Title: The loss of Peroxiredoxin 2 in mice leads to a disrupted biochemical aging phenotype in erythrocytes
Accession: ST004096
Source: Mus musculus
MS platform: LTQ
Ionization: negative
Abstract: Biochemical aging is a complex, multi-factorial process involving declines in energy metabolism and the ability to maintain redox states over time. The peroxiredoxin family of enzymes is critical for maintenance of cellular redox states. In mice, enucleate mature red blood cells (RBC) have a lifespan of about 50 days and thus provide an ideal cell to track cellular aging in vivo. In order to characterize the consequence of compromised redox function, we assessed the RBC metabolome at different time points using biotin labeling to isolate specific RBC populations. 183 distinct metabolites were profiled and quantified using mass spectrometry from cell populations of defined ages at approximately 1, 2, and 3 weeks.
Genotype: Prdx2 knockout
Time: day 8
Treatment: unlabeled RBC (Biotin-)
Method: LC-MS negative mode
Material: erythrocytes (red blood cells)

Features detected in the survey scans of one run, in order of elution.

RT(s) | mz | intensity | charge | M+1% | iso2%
379 | 374.7 | 1.6e3 | - | - | -
379 | 575.6 | 1.5e3 | - | - | -
379 | 384.9 | 1.5e3 | - | - | -
379 | 613.0 | 1.3e3 | - | - | -
379 | 488.8 | 1.2e3 | - | - | -
379 | 602.1 | 1.1e3 | - | - | -
379 | 508.9 | 1.1e3 | - | - | -
379 | 570.1 | 1.0e3 | - | - | -
380 | 484.6 | 2.6e3 | - | - | -
380 | 523.9 | 2.1e3 | - | - | -
380 | 342.8 | 1.9e3 | - | - | -
380 | 597.0 | 1.9e3 | - | - | -
380 | 524.9 | 1.8e3 | - | - | -
380 | 585.5 | 1.6e3 | - | - | -
380 | 471.9 | 1.4e3 | 1 | 51 | -
380 | 606.6 | 1.3e3 | - | - | -
380 | 625.4 | 1.2e3 | - | - | -
380 | 358.3 | 1.1e3 | - | - | -
380 | 119.1 | 9.4e3 | - | - | -
380 | 334.6 | 5.7e3 | 1 | 33 | -
380 | 216.2 | 3.0e3 | - | - | -
380 | 471.6 | 2.6e3 | - | - | -
380 | 380.1 | 2.6e3 | - | - | -
380 | 337.1 | 1.8e3 | - | - | -
380 | 431.7 | 1.6e3 | - | - | -
380 | 449.5 | 1.4e3 | - | - | -
380 | 412.6 | 1.2e3 | - | - | -
380 | 603.6 | 1.1e3 | - | - | -
380 | 656.6 | 1.1e3 | - | - | -
381 | 199.2 | 1.4e4 | - | - | -
381 | 146.1 | 9.5e3 | - | - | -
381 | 230.0 | 6.7e3 | - | - | -
381 | 136.2 | 6.0e3 | - | - | -
381 | 206.2 | 4.5e3 | - | - | -
381 | 220.2 | 3.6e3 | - | - | -
381 | 330.5 | 3.5e3 | - | - | -
381 | 429.4 | 2.9e3 | - | - | -
381 | 365.6 | 2.9e3 | - | - | -
381 | 378.7 | 2.9e3 | - | - | -
381 | 461.6 | 2.3e3 | - | - | -
